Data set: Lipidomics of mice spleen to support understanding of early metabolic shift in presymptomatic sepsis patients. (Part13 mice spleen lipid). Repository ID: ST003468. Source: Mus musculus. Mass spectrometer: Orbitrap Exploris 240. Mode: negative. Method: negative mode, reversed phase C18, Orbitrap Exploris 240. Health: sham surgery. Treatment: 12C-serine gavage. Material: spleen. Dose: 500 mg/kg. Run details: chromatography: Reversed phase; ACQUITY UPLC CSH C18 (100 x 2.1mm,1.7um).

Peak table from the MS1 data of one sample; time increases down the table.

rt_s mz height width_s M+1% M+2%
553 922.513 1.3e5 10 51 -
553 865.615 9.9e4 11 - -
554 760.528 1.1e5 12 65 -
555 493.242 5.9e5 70 - -
555 814.596 5.8e5 12 51 13
555 881.608 1.8e5 17 22 -
556 860.542 1.4e5 10 - -
557 299.002 4.6e5 129 8 -
558 346.018 2.3e5 72 - -
560 494.245 1.7e5 42 - -
560 252.997 1.6e5 106 - -
561 308.908 1.4e5 18 - -
561 228.960 1.2e5 67 - -
562 774.544 5.7e5 18 50 -
562 256.955 7.8e5 134 - -
564 229.921 3.1e5 71 - -
564 352.853 2.6e5 3 - -
564 991.508 1.6e5 3 - -
564 1050.150 1.3e5 5 86 -
564 1042.119 1.3e5 3 - -
564 313.968 1.3e5 30 - -
564 1040.122 1.0e5 5 - -
566 934.533 8.1e5 16 61 -
566 794.547 5.2e5 16 - -
566 940.549 4.3e5 16 - -
566 1003.523 2.7e5 16 34 -
566 821.565 2.4e5 16 57 -
566 889.544 1.5e5 15 43 -
566 1132.479 1.5e5 16 53 29
566 996.506 1.0e5 8 - -
566 271.007 9.9e4 51 - -
567 1086.128 4.6e5 11 105 67
567 856.537 2.9e5 15 47 19
567 1064.492 2.0e5 16 57 -
567 204.974 1.6e5 73 - -
567 1063.489 1.2e5 15 - -
567 956.522 1.2e5 15 67 -
567 1071.511 1.1e5 16 - -
568 1002.520 4.8e5 16 - -
568 941.553 2.1e5 17 31 -
